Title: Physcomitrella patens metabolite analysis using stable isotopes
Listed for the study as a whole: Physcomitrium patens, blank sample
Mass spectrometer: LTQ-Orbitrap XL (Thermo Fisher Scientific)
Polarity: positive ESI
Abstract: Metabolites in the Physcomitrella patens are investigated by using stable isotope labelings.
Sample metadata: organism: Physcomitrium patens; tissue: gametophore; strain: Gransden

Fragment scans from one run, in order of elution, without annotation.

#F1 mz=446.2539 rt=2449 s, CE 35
# ++++ (above 70% of base peak)
414.974
# + (below 10%)
295.101; 397.256

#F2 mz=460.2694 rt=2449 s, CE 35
# ++++ (above 70% of base peak)
415.042
# + (below 10%)
281.119; 295.039; 397.227

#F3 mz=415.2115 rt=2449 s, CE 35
# ++++ (above 70% of base peak)
119.084
# +++ (30-70%)
120.147; 295.067
# ++ (10-30%)
127.169; 133.037; 247.094; 277.048; 278.046; 296.112
# + (below 10%)
279.168

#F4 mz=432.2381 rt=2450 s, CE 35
# ++++ (above 70% of base peak)
415.038
# ++ (10-30%)
414.407

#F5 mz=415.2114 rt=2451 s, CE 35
# ++++ (above 70% of base peak)
119.097
# +++ (30-70%)
294.996
# ++ (10-30%)
133.084; 276.964
# + (below 10%)
127.125; 247.177; 259.031; 279.151; 397.302

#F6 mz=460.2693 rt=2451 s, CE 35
# ++++ (above 70% of base peak)
415.094
# + (below 10%)
281.017; 295.028; 397.216

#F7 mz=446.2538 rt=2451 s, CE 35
# ++++ (above 70% of base peak)
415.007
# + (below 10%)
295.141; 397.256

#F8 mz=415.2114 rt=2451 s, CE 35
# ++++ (above 70% of base peak)
119.121
# +++ (30-70%)
295.030
# ++ (10-30%)
120.126; 127.020; 133.079; 276.941; 296.064
# + (below 10%)
247.038; 279.186; 397.388

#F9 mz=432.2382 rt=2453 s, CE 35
# ++++ (above 70% of base peak)
414.994

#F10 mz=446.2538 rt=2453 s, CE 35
# ++++ (above 70% of base peak)
415.048
# + (below 10%)
281.018; 295.203; 397.259

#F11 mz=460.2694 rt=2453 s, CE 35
# ++++ (above 70% of base peak)
415.114
# ++ (10-30%)
414.499
# + (below 10%)
281.083; 295.050; 397.228

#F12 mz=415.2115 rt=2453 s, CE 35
# ++++ (above 70% of base peak)
119.117
# +++ (30-70%)
295.111
# ++ (10-30%)
133.131; 277.173
# + (below 10%)
127.047; 246.992; 259.058; 279.090; 397.380

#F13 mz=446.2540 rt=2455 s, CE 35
# ++++ (above 70% of base peak)
415.132
# ++ (10-30%)
414.452; 416.141
# + (below 10%)
281.080; 295.029; 397.100; 428.950

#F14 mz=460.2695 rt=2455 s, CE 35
# ++++ (above 70% of base peak)
415.048
# + (below 10%)
281.144; 295.186; 397.228

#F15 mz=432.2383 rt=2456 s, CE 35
# ++++ (above 70% of base peak)
415.075
# ++ (10-30%)
414.430

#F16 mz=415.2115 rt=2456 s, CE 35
# ++++ (above 70% of base peak)
119.099
# +++ (30-70%)
294.998
# ++ (10-30%)
127.156; 133.111; 277.107; 397.181
# + (below 10%)
151.099; 247.078; 279.230

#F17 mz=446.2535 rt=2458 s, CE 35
# ++++ (above 70% of base peak)
415.032
# + (below 10%)
295.125; 397.102

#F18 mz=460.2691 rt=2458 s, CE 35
# ++++ (above 70% of base peak)
414.994
# + (below 10%)
281.085; 295.074; 397.206

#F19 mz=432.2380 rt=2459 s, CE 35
# ++++ (above 70% of base peak)
415.144
# ++ (10-30%)
414.493
# + (below 10%)
413.407

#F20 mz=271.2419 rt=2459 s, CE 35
# ++++ (above 70% of base peak)
175.110; 215.246
# +++ (30-70%)
109.108; 201.149; 229.175
# ++ (10-30%)
135.092; 149.186; 163.153; 187.179; 189.222

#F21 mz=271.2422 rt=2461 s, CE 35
# ++++ (above 70% of base peak)
215.268
# +++ (30-70%)
149.190; 229.138
# ++ (10-30%)
119.126; 133.171; 147.128; 163.199; 189.201; 243.141; 253.219

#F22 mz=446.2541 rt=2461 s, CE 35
# ++++ (above 70% of base peak)
415.037
# + (below 10%)
281.074; 295.112; 429.917

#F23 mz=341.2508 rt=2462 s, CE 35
# ++++ (above 70% of base peak)
323.250

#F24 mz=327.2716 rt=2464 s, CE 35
# ++++ (above 70% of base peak)
309.189
# + (below 10%)
213.183; 227.206; 249.207; 291.300

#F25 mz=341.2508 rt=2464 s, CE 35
# ++++ (above 70% of base peak)
323.286

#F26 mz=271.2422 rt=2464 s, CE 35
# ++++ (above 70% of base peak)
175.207; 215.251
# +++ (30-70%)
161.190; 201.219; 229.173
# ++ (10-30%)
119.139; 135.159; 163.114; 177.122; 253.085

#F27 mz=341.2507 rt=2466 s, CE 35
# ++++ (above 70% of base peak)
323.236

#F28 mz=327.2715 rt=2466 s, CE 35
# ++++ (above 70% of base peak)
309.244
# + (below 10%)
129.111; 213.043; 227.170; 249.271

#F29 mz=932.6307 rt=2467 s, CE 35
# ++++ (above 70% of base peak)
653.305
# +++ (30-70%)
683.233
# ++ (10-30%)
521.576; 572.967; 573.655; 591.254; 655.303; 681.452; 687.729; 914.342

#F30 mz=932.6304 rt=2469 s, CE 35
# ++++ (above 70% of base peak)
653.260
# +++ (30-70%)
683.409
# ++ (10-30%)
591.139; 655.381; 681.506; 771.613; 913.940
# + (below 10%)
521.409; 826.494; 868.613

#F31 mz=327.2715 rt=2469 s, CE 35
# ++++ (above 70% of base peak)
309.220
# + (below 10%)
213.116; 227.246; 249.306; 291.263

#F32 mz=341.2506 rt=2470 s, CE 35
# ++++ (above 70% of base peak)
323.283

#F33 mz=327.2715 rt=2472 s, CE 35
# ++++ (above 70% of base peak)
309.144
# + (below 10%)
213.011; 227.075; 249.201

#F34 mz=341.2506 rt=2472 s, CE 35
# ++++ (above 70% of base peak)
323.263
# + (below 10%)
247.255

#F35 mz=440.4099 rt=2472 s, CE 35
# ++++ (above 70% of base peak)
340.289
# ++ (10-30%)
283.317; 300.218

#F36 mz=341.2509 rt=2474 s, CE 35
# ++++ (above 70% of base peak)
323.213
# + (below 10%)
247.314

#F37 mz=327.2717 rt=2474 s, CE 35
# ++++ (above 70% of base peak)
309.172
# + (below 10%)
213.079; 249.140; 291.204

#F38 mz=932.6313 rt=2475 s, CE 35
# ++++ (above 70% of base peak)
653.426
# ++ (10-30%)
573.539; 591.323; 655.334; 683.411
# + (below 10%)
429.399; 493.494; 681.416; 770.507; 771.592

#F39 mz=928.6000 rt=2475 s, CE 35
# ++++ (above 70% of base peak)
587.322
# +++ (30-70%)
909.747
# ++ (10-30%)
569.630; 601.436; 717.340; 730.844; 731.865; 802.538; 889.118; 891.654

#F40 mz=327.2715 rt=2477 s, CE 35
# ++++ (above 70% of base peak)
309.173
# + (below 10%)
213.197; 227.088; 249.179; 291.299

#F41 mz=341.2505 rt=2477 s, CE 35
# ++++ (above 70% of base peak)
323.222
# + (below 10%)
135.180; 247.301

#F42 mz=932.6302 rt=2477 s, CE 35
# ++++ (above 70% of base peak)
653.511
# +++ (30-70%)
683.445
# ++ (10-30%)
313.362; 573.467; 655.404; 681.519; 760.970; 771.410; 855.685; 896.726

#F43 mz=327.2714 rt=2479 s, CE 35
# ++++ (above 70% of base peak)
309.169
# + (below 10%)
213.185; 227.216; 249.129

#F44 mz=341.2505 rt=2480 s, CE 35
# ++++ (above 70% of base peak)
323.239
# + (below 10%)
247.234

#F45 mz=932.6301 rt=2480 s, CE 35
# ++++ (above 70% of base peak)
653.323
# +++ (30-70%)
655.437; 683.336
# ++ (10-30%)
681.447; 734.983; 914.499
# + (below 10%)
491.280; 590.498; 591.319; 879.439

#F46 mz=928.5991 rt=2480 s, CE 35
# ++++ (above 70% of base peak)
587.380
# ++ (10-30%)
443.360; 569.535; 907.796; 909.422
# + (below 10%)
645.648; 741.770; 841.641; 898.115; 910.585

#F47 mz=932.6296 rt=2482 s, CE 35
# ++++ (above 70% of base peak)
653.452
# +++ (30-70%)
771.705; 799.454
# ++ (10-30%)
347.309; 591.121; 619.599; 655.093; 683.302; 805.509; 809.594

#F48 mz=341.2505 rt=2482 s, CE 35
# ++++ (above 70% of base peak)
323.271

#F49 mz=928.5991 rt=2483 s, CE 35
# ++++ (above 70% of base peak)
587.407
# ++ (10-30%)
475.290; 767.548; 797.706; 866.716; 875.541; 884.587; 898.278; 910.559
# + (below 10%)
317.210

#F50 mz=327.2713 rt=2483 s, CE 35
# ++++ (above 70% of base peak)
309.140
# + (below 10%)
129.128; 213.194; 227.147; 249.270

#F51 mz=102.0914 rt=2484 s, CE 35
# ++++ (above 70% of base peak)
89.891
# + (below 10%)
85.093

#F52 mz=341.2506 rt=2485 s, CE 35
# ++++ (above 70% of base peak)
323.276

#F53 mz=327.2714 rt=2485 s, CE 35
# ++++ (above 70% of base peak)
309.226
# + (below 10%)
186.210; 213.178; 227.180

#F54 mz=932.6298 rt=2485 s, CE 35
# ++++ (above 70% of base peak)
653.241
# +++ (30-70%)
591.094; 683.422; 896.399
# ++ (10-30%)
335.325; 491.111; 573.539; 658.295; 770.280; 892.491

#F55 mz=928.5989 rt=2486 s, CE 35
# ++++ (above 70% of base peak)
587.233; 892.427; 910.623
# +++ (30-70%)
754.320; 803.069; 890.857; 911.803
# ++ (10-30%)
337.249; 731.337; 908.731

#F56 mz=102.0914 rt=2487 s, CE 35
# ++++ (above 70% of base peak)
60.153
# +++ (30-70%)
81.602
# ++ (10-30%)
90.333

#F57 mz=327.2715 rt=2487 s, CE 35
# ++++ (above 70% of base peak)
309.207
# ++ (10-30%)
186.239
# + (below 10%)
143.117; 213.169; 227.212

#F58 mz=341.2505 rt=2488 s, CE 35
# ++++ (above 70% of base peak)
323.247
# + (below 10%)
135.130; 247.300

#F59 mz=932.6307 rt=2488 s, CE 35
# ++++ (above 70% of base peak)
653.321
# ++ (10-30%)
591.448; 655.419; 681.341; 683.350; 770.784; 913.611; 914.332
# + (below 10%)
443.346; 895.495

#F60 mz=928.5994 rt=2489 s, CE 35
# ++++ (above 70% of base peak)
587.108
# +++ (30-70%)
882.597; 910.582
# ++ (10-30%)
383.222; 544.573; 569.512; 587.757; 669.514; 732.073; 909.090

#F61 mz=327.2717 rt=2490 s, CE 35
# ++++ (above 70% of base peak)
309.101
# ++ (10-30%)
310.187
# + (below 10%)
143.156; 213.056; 227.125; 249.218; 291.244; 307.177

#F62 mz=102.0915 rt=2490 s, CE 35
# ++++ (above 70% of base peak)
81.576
# +++ (30-70%)
60.144
# ++ (10-30%)
90.406
# + (below 10%)
74.214

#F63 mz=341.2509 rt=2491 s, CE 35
# ++++ (above 70% of base peak)
323.180
# + (below 10%)
247.306

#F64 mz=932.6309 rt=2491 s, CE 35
# ++++ (above 70% of base peak)
653.424
# +++ (30-70%)
683.408
# ++ (10-30%)
335.299; 573.341; 591.204; 655.307; 771.520; 882.017
# + (below 10%)
913.508; 917.066

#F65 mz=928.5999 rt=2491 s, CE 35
# ++++ (above 70% of base peak)
587.340
# +++ (30-70%)
517.469; 607.893; 769.364; 848.715; 868.039
# ++ (10-30%)
361.303; 503.487; 740.809; 792.582

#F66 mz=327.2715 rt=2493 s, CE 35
# ++++ (above 70% of base peak)
309.151
# + (below 10%)
129.110; 187.185; 213.154; 227.159; 249.091

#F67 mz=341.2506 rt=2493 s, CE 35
# ++++ (above 70% of base peak)
323.253
# + (below 10%)
121.114; 135.171; 247.205

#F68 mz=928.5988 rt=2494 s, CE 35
# ++++ (above 70% of base peak)
587.261
# +++ (30-70%)
853.523; 910.379
# ++ (10-30%)
761.698; 766.096; 816.577; 835.476; 839.252; 840.591; 909.077

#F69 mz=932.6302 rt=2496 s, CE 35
# ++++ (above 70% of base peak)
653.476
# +++ (30-70%)
591.165; 683.468
# ++ (10-30%)
655.335; 730.243; 913.793; 914.610
# + (below 10%)
261.286; 491.390; 681.451

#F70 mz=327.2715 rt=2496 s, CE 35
# ++++ (above 70% of base peak)
309.162
# ++ (10-30%)
186.207
# + (below 10%)
155.152; 213.066; 249.151; 291.249

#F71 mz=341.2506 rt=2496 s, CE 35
# ++++ (above 70% of base peak)
323.252
# + (below 10%)
135.116; 247.213

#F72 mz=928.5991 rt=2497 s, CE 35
# ++++ (above 70% of base peak)
587.609
# +++ (30-70%)
569.352; 731.236
# ++ (10-30%)
588.462; 608.951; 611.455; 617.746; 892.379; 908.361; 910.898

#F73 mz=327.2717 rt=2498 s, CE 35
# ++++ (above 70% of base peak)
309.225
# + (below 10%)
213.202; 227.217

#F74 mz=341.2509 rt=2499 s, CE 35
# ++++ (above 70% of base peak)
323.253
# + (below 10%)
135.130; 247.166

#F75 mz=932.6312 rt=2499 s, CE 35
# ++++ (above 70% of base peak)
653.468
# +++ (30-70%)
591.356; 655.312
# ++ (10-30%)
347.146; 605.487; 682.157; 683.560; 901.237; 913.162; 914.666

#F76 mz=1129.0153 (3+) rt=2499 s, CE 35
# ++++ (above 70% of base peak)
753.599; 796.998; 875.121; 1080.217
# +++ (30-70%)
797.600; 931.498; 988.146; 1408.250; 1634.597; 1790.470

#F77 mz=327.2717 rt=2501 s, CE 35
# ++++ (above 70% of base peak)
309.124
# ++ (10-30%)
310.190
# + (below 10%)
213.194; 227.083; 249.271; 295.011

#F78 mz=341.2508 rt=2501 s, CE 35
# ++++ (above 70% of base peak)
323.245
# + (below 10%)
247.226

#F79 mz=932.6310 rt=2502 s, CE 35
# ++++ (above 70% of base peak)
653.260
# +++ (30-70%)
591.544; 655.379; 681.557; 683.381
# ++ (10-30%)
573.431; 621.244; 670.098; 723.631; 878.328

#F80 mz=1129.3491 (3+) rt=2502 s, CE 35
# ++++ (above 70% of base peak)
797.279
# +++ (30-70%)
753.734; 825.763; 988.249; 1733.723; 1790.506; 1791.533
# ++ (10-30%)
1023.903; 1116.153; 1634.478

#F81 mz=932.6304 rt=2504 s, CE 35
# ++++ (above 70% of base peak)
653.420
# +++ (30-70%)
591.073; 681.541; 683.469; 896.397; 914.692
# ++ (10-30%)
573.354; 651.347; 765.112; 913.727

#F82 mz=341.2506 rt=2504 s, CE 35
# ++++ (above 70% of base peak)
323.223
# + (below 10%)
247.209

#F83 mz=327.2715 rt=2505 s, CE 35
# ++++ (above 70% of base peak)
309.222
# + (below 10%)
129.141; 213.128; 227.137; 249.280; 291.339

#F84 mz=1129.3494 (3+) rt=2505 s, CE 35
# ++++ (above 70% of base peak)
796.918; 797.718; 825.817; 988.367; 1023.979
# +++ (30-70%)
753.686; 1080.350; 1116.462; 1733.493; 1791.624

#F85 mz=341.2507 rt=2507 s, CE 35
# ++++ (above 70% of base peak)
323.247
# + (below 10%)
247.204

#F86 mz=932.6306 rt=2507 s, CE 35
# ++++ (above 70% of base peak)
653.407
# +++ (30-70%)
683.352; 914.337
# ++ (10-30%)
527.427; 573.271; 591.486; 771.504; 836.647; 873.435; 874.598

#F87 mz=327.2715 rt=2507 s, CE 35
# ++++ (above 70% of base peak)
309.204
# + (below 10%)
186.229; 213.060; 227.081; 249.201

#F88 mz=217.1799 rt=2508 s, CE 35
# ++++ (above 70% of base peak)
199.135
# ++ (10-30%)
105.143; 147.144; 161.211; 171.052; 175.116; 189.152
# + (below 10%)
119.109; 121.137; 196.233

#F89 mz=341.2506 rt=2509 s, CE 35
# ++++ (above 70% of base peak)
323.180
# ++ (10-30%)
324.281
# + (below 10%)
121.147; 135.180; 247.110

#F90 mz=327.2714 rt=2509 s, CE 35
# ++++ (above 70% of base peak)
309.154
# + (below 10%)
213.156; 227.126; 249.185; 291.266

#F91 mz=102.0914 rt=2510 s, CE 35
# ++++ (above 70% of base peak)
102.095
# +++ (30-70%)
84.956
# + (below 10%)
74.889; 98.126

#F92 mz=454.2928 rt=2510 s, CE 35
# ++++ (above 70% of base peak)
436.131
# +++ (30-70%)
313.360

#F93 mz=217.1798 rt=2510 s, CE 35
# ++++ (above 70% of base peak)
199.068
# ++ (10-30%)
111.006; 159.150; 175.184
# + (below 10%)
108.977; 147.104; 175.899; 189.109

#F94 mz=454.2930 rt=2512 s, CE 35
# ++++ (above 70% of base peak)
436.062
# +++ (30-70%)
313.297
# + (below 10%)
314.241; 437.150

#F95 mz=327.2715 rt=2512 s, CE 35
# ++++ (above 70% of base peak)
309.161
# + (below 10%)
227.229; 249.308; 291.171

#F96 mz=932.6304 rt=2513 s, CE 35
# ++++ (above 70% of base peak)
591.381; 653.343
# +++ (30-70%)
683.473
# ++ (10-30%)
335.294; 681.234; 740.166; 770.536; 854.851; 859.813; 900.260

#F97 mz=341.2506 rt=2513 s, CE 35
# ++++ (above 70% of base peak)
323.253
# + (below 10%)
135.132

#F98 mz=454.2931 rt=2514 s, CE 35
# ++++ (above 70% of base peak)
436.095
# +++ (30-70%)
313.333
# + (below 10%)
437.051

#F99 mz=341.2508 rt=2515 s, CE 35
# ++++ (above 70% of base peak)
323.229
# + (below 10%)
135.178

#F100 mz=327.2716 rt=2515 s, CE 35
# ++++ (above 70% of base peak)
309.266
# + (below 10%)
213.253; 249.156; 291.205

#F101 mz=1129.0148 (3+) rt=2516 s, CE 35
# ++++ (above 70% of base peak)
797.085; 988.132
# +++ (30-70%)
753.633; 825.680; 1023.447; 1408.342; 1733.536
# ++ (10-30%)
931.512; 1172.982; 1224.204

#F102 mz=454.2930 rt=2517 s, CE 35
# ++++ (above 70% of base peak)
436.169
# +++ (30-70%)
313.312
# + (below 10%)
314.302; 393.069; 437.226

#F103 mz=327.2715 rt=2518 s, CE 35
# ++++ (above 70% of base peak)
309.174
# + (below 10%)
213.211; 227.102; 249.043; 291.252

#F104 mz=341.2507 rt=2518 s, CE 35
# ++++ (above 70% of base peak)
323.253
# + (below 10%)
247.220

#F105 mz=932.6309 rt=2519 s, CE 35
# ++++ (above 70% of base peak)
653.509; 683.247
# +++ (30-70%)
313.230; 573.154; 586.221; 771.403
# ++ (10-30%)
335.363; 760.530; 840.866; 913.688

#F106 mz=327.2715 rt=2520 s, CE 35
# ++++ (above 70% of base peak)
309.243
# + (below 10%)
213.082; 227.156

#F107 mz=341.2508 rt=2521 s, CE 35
# ++++ (above 70% of base peak)
323.249
# + (below 10%)
135.128; 247.305

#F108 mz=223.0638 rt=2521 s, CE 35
# ++++ (above 70% of base peak)
207.079
# + (below 10%)
209.021

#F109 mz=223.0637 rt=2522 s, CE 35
# ++++ (above 70% of base peak)
207.066
# ++ (10-30%)
208.069
# + (below 10%)
209.076

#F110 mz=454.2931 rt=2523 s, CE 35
# ++++ (above 70% of base peak)
436.087
# +++ (30-70%)
313.351

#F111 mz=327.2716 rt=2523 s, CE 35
# ++++ (above 70% of base peak)
309.202
# + (below 10%)
143.071; 213.005; 227.160; 249.171

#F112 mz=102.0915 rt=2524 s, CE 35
# ++++ (above 70% of base peak)
60.109; 81.653
# +++ (30-70%)
90.408
# + (below 10%)
74.129

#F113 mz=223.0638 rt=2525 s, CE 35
# ++++ (above 70% of base peak)
207.078
# ++ (10-30%)
208.086
# + (below 10%)
209.008

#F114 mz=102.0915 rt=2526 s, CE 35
# ++++ (above 70% of base peak)
61.085; 98.950
# +++ (30-70%)
59.004
# ++ (10-30%)
58.039
# + (below 10%)
84.052

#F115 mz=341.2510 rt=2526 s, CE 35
# ++++ (above 70% of base peak)
323.285
# + (below 10%)
247.241

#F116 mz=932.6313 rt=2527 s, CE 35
# ++++ (above 70% of base peak)
573.412; 771.473
# +++ (30-70%)
653.367; 683.281; 801.131; 842.020; 873.897; 876.166; 909.279; 914.342

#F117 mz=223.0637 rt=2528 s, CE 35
# ++++ (above 70% of base peak)
207.035
# ++ (10-30%)
208.083
# + (below 10%)
209.050

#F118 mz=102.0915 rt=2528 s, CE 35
# ++++ (above 70% of base peak)
81.624
# +++ (30-70%)
60.141
# ++ (10-30%)
90.471
# + (below 10%)
74.163
